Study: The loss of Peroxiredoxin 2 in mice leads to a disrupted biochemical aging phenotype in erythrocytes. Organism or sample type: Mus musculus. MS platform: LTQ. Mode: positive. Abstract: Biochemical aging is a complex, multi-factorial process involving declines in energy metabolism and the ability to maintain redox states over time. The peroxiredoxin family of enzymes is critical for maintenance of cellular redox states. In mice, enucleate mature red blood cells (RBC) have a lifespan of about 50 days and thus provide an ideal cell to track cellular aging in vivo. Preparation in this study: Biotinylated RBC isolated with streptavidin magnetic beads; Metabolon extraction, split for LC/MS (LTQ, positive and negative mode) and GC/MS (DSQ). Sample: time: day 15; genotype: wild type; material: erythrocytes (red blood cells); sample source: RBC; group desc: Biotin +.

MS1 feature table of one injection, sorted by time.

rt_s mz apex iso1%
248 292.1 1.2e4 -
248 332.2 1.1e4 -
248 502.0 8.9e3 -
249 123.1 5.4e4 -
249 621.3 1.1e4 -
249 369.3 9.8e3 -
249 411.6 4.4e4 -
249 408.6 1.3e4 -
249 368.2 1.1e4 -
249 393.1 8.0e3 -
250 348.2 1.3e4 -
250 175.0 4.9e4 -
250 209.0 2.9e4 -
250 410.2 2.4e4 -
250 347.2 1.8e4 -
250 304.1 1.6e4 -
250 218.1 4.1e4 -
250 253.2 2.3e4 -
250 605.4 1.3e4 -
250 336.0 1.1e4 -
251 149.0 6.6e4 -
251 255.0 3.8e4 -
251 240.1 2.6e4 -
251 226.2 2.1e4 -
251 405.3 1.8e4 -
251 434.9 9.0e3 -
251 606.0 8.5e3 -
251 194.2 4.7e4 -
251 643.4 9.2e3 56
251 317.0 9.1e3 -
252 390.1 4.4e4 -
252 315.1 2.0e4 -
252 317.8 1.3e4 -
252 441.3 8.2e3 -
252 298.1 1.9e4 -
252 392.1 1.9e4 -
252 389.1 1.7e4 -
252 393.2 1.4e4 -
252 668.2 1.2e4 -
252 665.3 1.0e4 -
252 380.1 9.5e3 -
252 381.3 8.3e3 -
252 464.1 8.1e3 -
252 536.1 7.9e3 -
253 671.3 7.5e4 68
253 593.0 4.5e4 31
253 373.1 2.8e4 -
253 374.1 1.4e4 -
253 667.4 1.2e4 -
253 400.3 1.1e4 -
253 430.2 9.5e3 -
253 463.4 9.2e3 -
253 544.2 8.5e3 -
253 630.4 8.3e3 -
253 658.6 7.9e3 -
253 411.2 5.1e4 -
253 409.8 1.9e4 -
253 650.3 1.9e4 57
253 376.2 1.3e4 -
253 462.9 9.6e3 -
253 364.2 8.6e3 -
254 650.0 1.7e4 64
254 406.3 1.2e4 -
254 132.4 1.1e4 -
254 810.3 9.2e3 -
254 433.3 3.6e4 28
254 694.5 1.3e4 -
254 678.1 1.3e4 63
254 337.1 1.2e4 -
254 406.0 1.2e4 -
254 680.1 8.9e3 -
254 470.2 7.9e3 -
255 446.1 8.0e3 -
255 946.2 1.6e4 -
255 489.3 8.3e3 -
256 666.2 1.6e4 -
256 264.1 1.5e4 -
256 174.2 5.2e4 -
256 355.2 1.5e4 -
256 521.1 1.2e4 50
256 353.3 8.8e3 -
257 157.2 3.6e4 -
257 390.1 3.4e4 -
257 294.1 1.7e4 -
257 389.3 1.6e4 -
257 371.2 8.7e3 -
257 356.2 1.1e4 -
257 372.2 1.1e4 -
257 373.2 1.0e4 -
257 498.3 9.0e3 -
257 664.3 7.8e3 62
258 315.2 1.5e4 -
258 377.0 8.2e3 -
258 386.4 8.8e3 -
258 376.1 8.5e3 -
259 678.2 1.2e4 48
259 154.2 8.2e3 -
259 374.4 8.0e3 -
259 410.9 3.2e4 -
259 448.1 2.8e4 26
259 416.2 1.1e4 -
259 513.1 1.1e4 -
259 118.2 1.4e4 -
259 422.1 8.4e3 -
259 425.3 8.3e3 -
259 805.4 8.2e3 -
260 523.0 2.0e4 50
260 347.1 1.1e4 -
260 423.2 9.2e3 -
260 319.3 8.6e3 -
260 162.1 1.6e4 -
260 528.0 1.5e4 -
260 357.3 7.8e3 -
261 537.8 2.1e4 -
261 117.2 1.7e4 -
262 811.0 2.3e4 -
262 362.0 2.0e4 -
262 335.2 1.1e4 -
262 542.4 1.1e4 -
262 520.1 8.1e3 -
262 552.4 1.8e4 -
262 154.3 1.5e4 -
262 557.1 9.9e3 42
263 122.3 1.1e4 -
264 273.0 2.7e4 -
264 567.2 2.4e4 -
264 274.0 1.5e4 -
264 664.2 1.2e4 -
264 388.3 7.8e3 -
264 572.0 1.4e4 -
264 583.9 1.0e4 -
264 375.0 9.2e3 -
265 618.2 2.5e4 37
265 382.1 4.7e4 -
265 387.3 2.6e4 -
265 409.2 1.7e4 -
265 586.5 1.6e4 -
265 581.8 1.2e4 -
265 322.2 1.1e4 -
265 617.7 1.0e4 -
265 577.1 9.3e3 -
265 588.3 7.8e3 -
265 365.2 7.8e3 -
265 338.1 3.1e4 -
265 281.1 2.8e4 -
265 388.1 1.6e4 -
265 320.1 9.7e3 -
265 348.1 8.9e3 -
266 346.1 1.6e4 -
266 351.2 1.1e4 -
266 484.2 8.4e3 -
266 231.1 4.4e4 -
266 601.2 1.5e4 21
266 597.0 1.1e4 -
267 596.4 1.5e4 52
267 465.2 1.1e4 -
267 408.4 1.6e4 -
267 611.1 1.5e4 -
267 615.9 1.3e4 -
267 431.3 2.3e4 -
267 318.1 1.1e4 -
267 119.1 1.1e4 -
268 504.0 3.0e4 26
268 625.8 2.5e4 -
268 810.4 1.8e4 -
268 534.2 1.2e4 31
269 456.2 1.5e4 37
269 364.9 9.6e3 -
269 635.7 8.7e3 52
269 374.2 7.9e3 -
269 220.1 4.1e4 -
269 192.1 2.9e4 -
269 413.2 1.9e4 -
269 644.9 9.0e3 -
270 810.9 2.3e4 -
270 404.5 1.1e4 -
270 405.5 8.0e3 -
270 655.4 1.1e4 -
270 645.3 8.3e3 -
270 660.1 7.8e3 -
270 420.2 5.8e4 21
270 230.1 3.1e4 -
270 425.2 2.5e4 -
270 404.0 2.3e4 -
270 252.1 1.2e4 -
270 356.2 9.3e3 -
270 606.1 8.2e3 -
271 504.0 2.9e4 37
271 410.3 2.2e4 -
271 403.4 1.4e4 -
271 310.2 1.3e4 -
271 867.7 1.1e4 -
271 669.9 1.1e4 -
271 926.6 2.1e4 53
271 484.1 1.5e4 50
271 525.9 1.0e4 -
271 537.1 9.3e3 -
271 678.6 8.9e3 -
271 684.2 8.2e3 -
272 512.0 2.1e4 31
272 514.3 1.8e4 -
272 518.0 8.5e3 -
272 526.3 8.1e3 -
272 412.6 1.4e4 -
272 596.1 8.1e3 -
272 270.1 3.7e4 -
272 214.1 3.6e4 -
272 699.2 9.7e3 -
272 416.1 8.4e3 -
273 236.1 3.6e4 -
273 241.1 2.3e4 -
273 390.4 1.3e4 -
273 342.2 1.3e4 -
273 539.7 1.1e4 -
273 384.2 1.8e4 -
273 343.1 1.6e4 -
274 425.5 1.8e4 -
274 340.2 1.4e4 -
274 536.6 9.0e3 -
274 551.0 1.4e4 41
274 562.1 9.4e3 -
274 210.1 7.2e4 -
274 269.1 4.6e4 -
274 232.1 4.0e4 -
274 267.2 2.8e4 -
274 810.4 1.6e4 -
274 434.1 9.3e3 -
275 208.2 4.6e4 -
275 233.2 4.0e4 -
275 386.2 1.9e4 -
275 563.2 1.3e4 43
275 311.2 1.3e4 -
275 156.3 1.3e4 -
275 336.4 1.1e4 -
275 353.5 1.1e4 -
275 435.1 8.7e3 -
275 473.2 5.0e4 25
275 572.9 2.6e4 33
275 295.2 1.6e4 -
275 532.0 1.1e4 -
275 439.2 1.1e4 -
275 460.0 8.8e3 -
276 373.2 5.4e4 36
276 372.2 2.8e4 -
276 286.2 2.4e4 -
276 465.1 2.1e4 -
276 371.2 1.8e4 -
276 115.2 1.7e4 -
276 376.0 1.4e4 -
276 466.2 1.4e4 -
276 154.3 1.3e4 -
276 467.1 1.2e4 -
276 536.2 1.2e4 -
276 464.1 1.1e4 -
276 459.0 9.2e3 -
276 461.7 8.7e3 -
276 142.2 8.5e3 -
276 457.1 8.3e3 -
276 387.3 3.4e4 -
276 284.2 2.9e4 -
276 584.0 1.9e4 -
276 341.2 1.2e4 -
276 567.0 1.0e4 -
276 576.1 9.7e3 -
276 570.4 9.4e3 -
276 575.5 8.9e3 -
277 312.2 2.1e4 -
277 595.3 1.7e4 -
277 596.5 1.2e4 -
277 381.3 1.1e4 -
277 435.5 8.4e3 -
277 338.2 3.3e4 -
277 595.0 2.1e4 -
277 596.2 1.9e4 18
277 339.2 1.4e4 -
277 414.1 1.0e4 -
277 594.2 7.8e3 -
277 269.2 6.7e4 -
277 337.2 5.1e4 -
277 270.2 3.1e4 -
277 606.1 2.8e4 -
277 431.2 2.6e4 33
277 271.1 1.9e4 -
277 643.4 1.4e4 -
277 346.1 1.4e4 -
277 398.2 1.3e4 -
277 399.2 1.3e4 -
277 360.2 1.3e4 -
277 424.1 1.2e4 -
277 601.7 1.1e4 -
277 140.2 1.1e4 -
278 411.2 5.8e4 -
278 313.2 4.6e4 -
278 609.9 1.2e4 -
278 430.2 1.1e4 -
278 603.9 1.1e4 -
278 405.2 1.0e4 -
278 600.9 9.2e3 -
278 666.4 8.0e3 -
278 418.3 5.7e4 -
278 207.0 4.6e4 -
278 440.1 3.7e4 -
278 261.1 2.7e4 -
278 246.1 2.3e4 -
278 445.2 1.7e4 -
278 308.2 1.4e4 -
278 621.0 1.1e4 -
278 577.9 8.4e3 -
278 620.1 8.3e3 -
279 628.0 3.1e4 -
279 352.1 1.9e4 -
279 404.1 1.3e4 -
279 345.2 1.2e4 -
279 406.2 1.1e4 -
279 415.4 1.1e4 -
279 645.2 1.2e4 -
279 351.0 8.8e3 -
279 638.8 2.9e4 -
279 639.4 2.2e4 -
279 640.3 1.8e4 -
279 484.2 1.7e4 -
279 641.4 1.7e4 -
279 622.1 1.2e4 -
279 805.6 9.6e3 -
279 421.2 9.5e3 -
279 523.7 8.6e3 -
279 566.1 8.4e3 -
280 650.0 4.4e4 -
280 646.1 2.8e4 41
280 812.1 1.8e4 -
280 652.2 1.2e4 -
280 661.1 3.4e4 -
280 410.4 2.8e4 -
280 662.2 2.4e4 56
280 810.4 1.3e4 -
280 523.2 1.2e4 -
280 637.4 9.4e3 52
280 533.0 8.5e3 -
281 245.1 5.7e4 -
281 241.1 4.8e4 -
281 240.1 3.7e4 -
281 282.0 2.7e4 -
281 656.7 1.4e4 -
281 664.5 1.4e4 -
281 542.3 1.2e4 -
281 540.3 1.1e4 -
281 504.2 7.7e3 -
281 242.2 5.6e4 -
281 177.0 4.0e4 -
281 673.1 3.3e4 37
281 243.2 2.2e4 -
281 534.2 1.8e4 -
281 541.5 1.0e4 -
281 305.0 9.6e3 -
281 400.6 8.7e3 -
282 683.1 4.3e4 44
282 550.2 2.7e4 -
282 551.1 2.1e4 55
282 678.8 1.6e4 -
282 309.1 1.5e4 -
282 685.9 1.4e4 -
282 547.6 1.3e4 -
282 659.1 1.2e4 -
282 670.2 1.1e4 -
282 674.9 1.1e4 58
282 474.1 9.9e3 -
282 558.8 6.5e4 32
282 694.1 5.0e4 48
282 412.1 3.1e4 -
282 685.2 2.0e4 -
282 409.0 1.9e4 -
282 404.1 1.4e4 -
282 435.5 1.4e4 -
282 442.2 7.8e3 -
282 567.7 5.4e4 -
282 315.2 5.3e4 -
282 705.2 5.3e4 -
282 568.8 4.8e4 37
282 316.1 2.3e4 -
282 560.8 2.0e4 37
282 222.1 1.7e4 -
282 353.3 1.2e4 -
282 365.3 1.1e4 -
282 555.4 9.5e3 -
282 732.2 7.8e3 -
283 573.2 2.6e4 -
283 700.9 2.4e4 64
283 390.4 2.3e4 -
283 564.7 2.3e4 -
283 461.3 2.2e4 45
283 712.3 2.0e4 -
283 565.7 1.7e4 -
283 342.3 1.4e4 -
283 562.8 1.4e4 -
283 692.0 1.3e4 65
283 405.0 9.2e3 -
283 432.4 9.1e3 -
283 566.3 8.0e3 -
283 716.1 7.5e4 -
283 548.2 5.9e4 -
